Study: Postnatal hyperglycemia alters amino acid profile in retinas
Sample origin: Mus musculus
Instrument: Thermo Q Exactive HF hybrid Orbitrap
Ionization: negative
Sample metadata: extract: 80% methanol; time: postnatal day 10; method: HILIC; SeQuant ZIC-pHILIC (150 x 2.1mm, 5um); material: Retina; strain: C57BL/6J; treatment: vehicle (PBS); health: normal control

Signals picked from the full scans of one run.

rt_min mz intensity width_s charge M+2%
11.89 95.024 2.0e4 37 - -
11.89 116.006 2.0e4 21 - -
11.89 257.090 2.0e4 14 - -
11.89 541.203 1.9e4 9 - -
11.89 205.959 1.8e4 13 - -
11.92 247.039 1.0e5 18 - -
11.92 290.034 8.5e4 16 - -
11.92 131.946 7.4e4 6 - -
11.92 92.046 7.2e4 16 - -
11.92 433.086 2.4e4 15 - -
11.92 292.060 2.1e4 12 - -
11.92 257.044 1.9e4 17 - -
11.94 264.108 8.6e4 14 - -
11.94 226.096 5.4e4 14 - -
11.94 380.118 5.2e4 13 - -
11.94 136.036 4.7e4 15 - -
11.94 346.055 3.6e4 17 - -
11.94 187.987 3.1e4 12 - -
11.94 278.051 2.9e4 15 - -
11.94 86.024 2.7e4 35 - -
11.94 142.050 2.6e4 18 - -
11.94 110.071 2.3e4 12 - -
11.94 189.039 2.3e4 12 - -
11.94 232.046 1.8e4 18 - -
11.96 133.026 1.4e5 16 - -
11.96 265.067 1.4e5 13 1 30
11.96 324.057 1.2e5 13 - -
11.96 350.114 8.0e4 12 1 -
11.96 451.206 7.5e4 9 1 -
11.96 308.098 6.5e4 18 1 -
11.96 202.035 6.3e4 12 - -
11.96 194.012 4.5e4 11 - -
11.96 186.040 4.5e4 11 - -
11.96 174.016 4.3e4 22 - -
11.96 279.026 4.1e4 13 - -
11.96 216.012 3.5e4 15 - -
11.96 308.062 3.3e4 13 - -
11.96 567.215 2.9e4 6 - -
11.96 77.027 2.6e4 11 - -
11.96 74.012 2.6e4 9 - -
11.96 326.025 2.3e4 12 - -
11.96 321.130 2.2e4 13 - -
11.96 261.072 2.1e4 10 - -
12.00 397.113 6.5e4 12 - -
12.00 440.155 5.6e4 11 - -
12.00 369.067 3.0e4 10 - -
12.00 181.108 2.7e4 14 - -
12.00 194.004 1.8e4 17 - -
12.00 442.069 1.7e4 10 - -
12.02 108.041 1.0e5 6 - -
12.02 362.049 5.2e4 11 - -
12.02 116.045 4.3e4 13 - -
12.02 254.015 3.2e4 17 - -
12.02 347.086 2.7e4 11 - -
12.02 269.089 1.8e4 19 - -
12.02 225.039 1.8e4 10 - -
12.04 305.995 5.2e4 15 - -
12.04 248.983 3.9e4 13 - -
12.04 247.081 3.4e4 14 - -
12.04 88.987 2.3e4 15 - -
12.07 372.114 9.5e4 12 1 -
12.07 323.055 8.5e4 13 - -
12.07 362.031 8.0e4 13 1 -
12.07 217.082 4.5e4 13 - -
12.07 177.039 3.4e4 43 - -
12.07 259.054 3.3e4 7 - -
12.07 556.165 2.5e4 11 - -
12.07 170.996 2.3e4 17 - -
12.07 82.040 2.2e4 13 - -
12.07 236.030 2.1e4 13 - -
12.07 222.043 2.0e4 16 - -
12.07 416.124 1.8e4 13 - -
12.09 146.027 8.6e4 19 - -
12.09 249.984 7.7e4 16 - -
12.09 247.093 5.4e4 11 - -
12.09 304.078 2.8e4 15 - -
12.09 211.000 2.8e4 20 - -
12.09 294.029 2.3e4 25 - -
12.09 72.008 2.3e4 24 - -
12.09 296.062 2.1e4 11 - -
12.09 225.061 1.9e4 14 - -
12.11 108.041 1.6e5 10 - -
12.11 162.040 7.7e4 18 - -
12.11 182.012 4.0e4 14 - -
12.11 223.045 2.2e4 28 - -
12.11 149.033 2.2e4 5 - -
12.11 307.125 2.1e4 7 - -
12.11 159.992 2.0e4 14 - -
12.11 190.035 1.9e4 52 - -
12.11 213.990 1.8e4 12 - -
12.14 382.045 1.2e5 18 - -
12.14 192.013 1.2e5 17 - -
12.14 532.134 7.9e4 14 - -
12.14 307.114 7.2e4 16 - -
12.14 430.102 5.0e4 10 1 -
12.14 366.050 5.0e4 14 - -
12.14 144.027 4.6e4 14 - -
12.14 68.049 4.3e4 14 - -
12.14 489.160 3.4e4 10 - -
12.14 363.983 3.0e4 16 - -
12.14 231.059 2.2e4 10 - -
12.14 188.017 1.9e4 14 - -
12.14 194.905 1.8e4 9 - -
12.14 247.048 1.8e4 15 - -
12.14 446.151 1.8e4 13 - -
12.16 399.119 6.1e4 14 1 -
12.16 243.098 4.7e4 13 - -
12.16 259.022 4.6e4 14 - -
12.16 150.993 4.2e4 17 - -
12.16 260.023 3.2e4 18 - -
12.16 239.077 3.1e4 14 - -
12.16 336.039 2.8e4 17 - -
12.16 260.058 2.7e4 11 - -
12.16 514.054 1.9e4 9 - -
12.16 383.039 1.9e4 9 - -
12.18 250.093 3.5e4 14 - -
12.18 385.050 2.9e4 11 - -
12.18 401.006 2.0e4 14 - -
12.18 465.129 1.9e4 8 - -
12.18 274.186 1.8e4 13 - -
12.21 191.996 8.0e4 13 - -
12.21 122.023 6.5e4 15 - -
12.21 232.010 4.4e4 14 - -
12.21 485.140 3.1e4 10 - -
12.21 365.113 3.1e4 12 - -
12.21 112.018 2.3e4 17 - -
12.21 400.055 2.3e4 15 - -
12.21 429.058 2.3e4 13 - -
12.21 394.092 2.2e4 8 - -
12.21 549.100 1.9e4 12 - -
12.21 193.023 1.8e4 9 - -
12.23 296.086 7.7e4 13 1 -
12.23 428.026 5.9e4 13 - -
12.23 278.033 5.7e4 29 - -
12.23 192.017 4.6e4 11 - -
12.23 628.056 3.9e4 18 - -
12.23 338.055 3.5e4 10 - -
12.23 322.044 2.7e4 16 - -
12.23 256.093 2.7e4 13 - -
12.23 275.101 2.3e4 13 - -
12.23 466.131 2.0e4 14 - -
12.25 185.056 1.3e5 12 1 -
12.25 360.016 6.7e4 11 - -
12.25 251.003 5.3e4 15 - -
12.25 296.038 2.3e4 18 - -
12.25 303.130 1.9e4 15 - -
12.25 246.145 1.7e4 12 - -
12.28 73.028 1.1e5 17 - -
12.28 103.039 9.5e4 24 - -
12.28 196.069 6.9e4 15 - -
12.28 444.102 2.9e4 10 - -
12.28 328.980 2.1e4 12 - -
12.30 225.049 3.4e4 15 - -
12.30 116.995 2.7e4 7 - -
12.30 373.065 2.5e4 8 - -
12.30 662.158 2.0e4 16 - -
12.32 134.046 1.5e5 21 1 -
12.32 146.996 6.0e4 9 - -
12.32 330.575 5.2e4 14 2 -
12.32 317.027 4.0e4 11 - -
12.32 246.967 4.0e4 12 - -
12.32 339.056 2.1e4 17 - -
12.32 489.146 2.1e4 12 - -
12.34 258.038 1.6e5 14 1 -
12.34 361.017 1.3e5 12 1 -
12.34 334.125 1.2e5 14 1 -
12.34 306.066 2.2e4 16 - -
12.34 148.043 2.1e4 57 - -
12.36 379.028 7.5e4 12 1 -
12.36 147.061 5.5e4 15 - -
12.36 511.107 2.2e4 11 - -
12.36 397.130 1.8e4 21 - -
12.39 191.066 2.8e4 12 - -
12.39 122.966 2.3e4 20 - -
12.39 91.039 2.0e4 10 - -
12.41 179.055 6.1e4 35 - -
12.41 147.040 4.3e4 14 - -
12.44 551.147 1.2e5 15 1 7
12.44 80.964 8.0e4 13 - -
12.44 221.066 6.3e4 16 - -
12.44 189.051 3.9e4 18 - -
12.44 162.959 2.6e4 17 - -
12.44 390.981 2.2e4 23 - -
12.44 188.938 1.9e4 15 - -
12.46 243.027 1.5e5 12 1 -
12.46 172.957 9.7e4 19 - -
12.46 171.040 7.2e4 15 - -
12.46 173.015 6.5e4 12 2 -
12.46 369.021 6.0e4 11 1 -
12.46 243.048 4.2e4 15 - -
12.46 93.018 3.7e4 31 - -
12.46 275.032 2.7e4 11 - -
12.46 143.034 2.5e4 50 - -
12.46 166.956 2.2e4 22 - -
12.46 391.004 1.9e4 10 - -
12.48 229.082 9.1e4 15 1 -
12.48 382.995 4.8e4 17 - -
12.48 190.970 4.1e4 22 - -
12.48 94.962 2.9e4 14 - -
12.48 156.942 2.0e4 19 - -
12.51 107.035 1.1e5 7 - -
12.51 83.013 4.2e4 28 - -
12.51 145.051 3.4e4 6 - -
12.51 216.135 3.0e4 14 - -
12.51 192.972 2.6e4 13 - -
12.51 91.029 2.6e4 22 - -
12.51 131.035 2.4e4 11 - -
12.51 163.061 2.4e4 16 - -
12.51 122.035 2.2e4 8 - -
12.51 218.030 2.2e4 54 - -
12.51 313.004 2.1e4 29 1 -
12.51 136.050 2.0e4 8 - -
12.53 152.979 8.7e4 14 - -
12.53 364.984 5.2e4 15 - -
12.53 367.051 3.4e4 24 - -
12.53 213.001 2.9e4 15 - -
12.53 147.062 2.4e4 7 - -
12.53 94.996 2.4e4 7 - -
12.53 129.045 1.8e4 7 - -
12.55 173.008 9.2e4 18 1 -
12.55 193.023 6.6e4 26 - -
12.55 293.012 2.9e4 13 - -
12.55 423.039 1.8e4 12 - -
12.58 448.113 1.2e5 15 1 6
12.58 208.045 4.0e4 23 - -
12.58 230.014 3.0e4 25 - -
12.58 337.041 1.8e4 25 - -
12.60 85.028 1.3e5 35 - -
12.60 167.996 6.9e4 14 - -
12.60 201.985 5.2e4 10 - -
12.60 191.066 4.2e4 11 - -
12.60 147.061 3.4e4 8 - -
12.60 231.027 3.2e4 14 - -
12.60 94.996 3.0e4 7 - -
12.60 275.124 2.4e4 14 - -
12.60 385.062 2.3e4 27 - -
12.60 372.031 1.9e4 9 - -
12.60 425.104 1.8e4 11 - -
12.62 350.049 3.1e4 12 - -
12.62 354.020 2.9e4 8 - -
12.62 161.008 2.7e4 16 - -
12.62 91.039 2.1e4 16 - -
12.62 374.096 1.8e4 8 - -
12.64 303.012 1.4e5 9 - -
12.64 161.993 1.4e5 13 - -
12.64 340.997 3.7e4 7 - -
12.64 355.051 2.0e4 23 - -
12.64 324.994 1.9e4 10 - -
12.64 290.099 1.8e4 12 - -
12.66 140.040 9.9e4 16 - -
12.66 421.038 7.6e4 16 1 -
12.66 217.988 6.5e4 14 - -
12.66 223.993 5.6e4 15 - -
12.66 444.031 4.9e4 9 - -
12.66 370.031 3.7e4 12 - -
12.66 422.050 3.5e4 9 - -
12.66 332.038 3.0e4 8 - -
12.66 130.997 2.4e4 22 - -
12.66 128.991 2.3e4 25 - -
12.69 391.032 9.1e4 8 1 -
12.69 190.972 4.3e4 19 - -
12.69 219.977 3.4e4 5 - -
12.69 94.963 2.7e4 12 - -
12.71 280.103 9.3e4 15 1 -
12.71 96.951 7.4e4 5 - -
12.71 297.955 5.0e4 11 - -
12.71 408.046 3.5e4 8 - -
12.71 93.018 3.4e4 20 - -
12.71 390.036 2.2e4 8 - -
12.71 520.027 1.9e4 8 - -
12.73 409.043 1.6e5 9 1 -
12.73 96.985 1.2e5 5 - -
12.73 427.053 1.1e5 8 1 -
12.73 379.007 8.0e4 9 - -
12.73 439.049 5.8e4 18 - -
12.73 78.945 4.0e4 15 - -
12.73 191.067 3.2e4 12 - -
12.73 426.057 2.7e4 8 - -
12.73 147.061 2.4e4 8 - -
12.73 498.966 2.1e4 7 - -
12.75 259.970 1.1e5 14 - -
12.75 316.034 5.2e4 29 1 -
12.75 141.008 5.0e4 13 - -
12.75 476.984 3.7e4 8 - -
12.75 96.959 3.7e4 17 - -
12.75 366.973 2.7e4 8 - -
12.75 715.981 2.7e4 7 - -
12.75 618.004 2.5e4 7 - -
12.75 384.984 2.3e4 7 - -
12.75 425.038 2.1e4 8 - -
12.75 330.952 2.0e4 8 - -
12.75 91.038 1.8e4 20 - -
12.77 298.023 1.1e5 14 - -
12.77 219.977 7.6e4 11 - -
12.77 260.088 6.6e4 34 - -
12.77 357.947 6.0e4 12 - -
12.77 455.924 3.6e4 15 - -
12.77 574.962 3.2e4 11 - -
12.77 245.006 2.6e4 11 - -
12.77 135.030 2.3e4 37 - -
12.77 813.959 2.3e4 7 - -
12.77 378.080 2.2e4 9 - -
12.77 694.921 2.0e4 5 - -
12.77 377.921 1.7e4 14 - -
12.80 139.980 1.2e5 10 - -
12.80 261.028 5.0e4 11 - -
12.80 672.939 3.9e4 11 - -
12.80 770.916 2.9e4 11 - -
12.80 337.011 2.0e4 10 - -
12.80 396.000 1.9e4 7 - -
12.80 241.011 1.9e4 13 - -
12.82 78.970 7.8e4 11 - -
12.82 194.895 6.4e4 8 - -
12.82 180.951 4.9e4 40 - -
12.82 80.962 4.0e4 19 - -
12.82 219.061 3.3e4 19 - -
12.82 424.965 2.4e4 7 - -
12.84 531.919 7.8e4 11 - -
12.84 433.942 7.2e4 14 - -
12.84 386.973 6.3e4 10 - -
12.84 404.983 3.4e4 10 - -
12.84 176.977 2.3e4 15 - -
12.84 553.901 1.9e4 22 - -
12.84 400.041 1.8e4 18 - -
12.84 167.001 1.8e4 15 - -
12.87 239.016 1.5e5 14 - -
12.87 163.024 9.1e4 18 - -
12.87 136.961 6.7e4 37 - -
12.87 629.897 4.7e4 10 - -
12.87 420.021 4.5e4 11 - -
12.87 243.023 3.3e4 13 - -
12.87 651.879 2.6e4 12 - -
12.87 555.865 2.2e4 18 - -
12.87 727.874 2.0e4 14 - -
12.87 325.041 1.8e4 23 - -
12.89 488.877 1.2e5 15 - -
12.89 158.924 6.5e4 14 - -
12.89 432.856 5.0e4 22 - -
12.89 586.854 4.0e4 16 - -
12.89 336.993 2.6e4 13 - -
12.89 100.021 2.2e4 13 - -
12.91 414.845 1.7e5 15 - -
12.91 118.950 1.0e5 37 - -
12.91 78.945 7.8e4 18 - -
12.91 454.976 6.2e4 25 - -
12.91 193.034 5.3e4 38 - -
12.91 178.939 3.7e4 12 - -
12.91 176.892 2.7e4 12 - -
12.91 478.921 1.7e4 15 - -
12.94 194.897 8.9e4 14 - -
12.94 610.800 7.6e4 15 - -
12.94 93.018 4.0e4 15 - -
12.94 181.013 2.3e4 10 - -
12.96 194.996 1.1e5 14 - -
12.96 118.917 2.3e4 6 - -
12.96 98.955 2.0e4 21 - -
12.99 262.002 1.6e5 15 - -
12.99 190.017 6.8e4 18 - -
12.99 132.957 4.1e4 8 - -
12.99 114.980 3.9e4 14 - -
12.99 164.985 3.5e4 16 - -
12.99 328.968 2.1e4 21 - -
13.01 217.055 3.8e4 15 - -
13.01 351.037 3.5e4 18 - -
13.01 152.926 3.4e4 40 - -
13.01 132.902 2.8e4 15 - -
13.03 435.118 1.3e5 14 1 -
13.03 510.859 6.3e4 22 - -
13.03 238.976 6.1e4 16 - -
13.03 267.035 5.6e4 11 - -
13.03 261.037 2.9e4 18 - -
13.03 359.979 2.8e4 14 - -
13.03 608.836 2.4e4 12 - -
13.03 364.944 2.1e4 12 - -
13.03 89.038 2.0e4 23 - -
13.03 97.003 1.8e4 11 - -
13.03 632.782 1.8e4 22 - -
13.05 266.967 8.2e4 15 - -
13.05 280.013 5.8e4 33 - -
13.05 198.917 3.9e4 30 - -
13.05 534.804 3.8e4 19 - -
13.05 222.862 3.5e4 21 - -
13.05 154.995 3.3e4 14 - -
13.05 221.946 3.3e4 12 - -
13.05 280.973 2.5e4 12 - -
13.05 629.135 2.0e4 12 - -
13.05 263.005 1.9e4 15 - -
13.05 365.012 1.7e4 11 - -
13.05 133.436 1.7e4 15 - -
13.08 274.025 8.8e4 11 - -
13.08 72.992 6.8e4 15 - -
13.08 454.838 3.5e4 23 - -
13.08 323.961 2.4e4 12 - -
13.08 133.438 1.9e4 5 - -
13.08 237.980 1.8e4 9 - -
13.08 89.008 1.7e4 31 - -
13.08 905.067 1.7e4 23 - -
13.10 225.984 6.3e4 16 - -
13.10 115.025 4.4e4 14 - -
13.10 252.972 4.2e4 14 - -
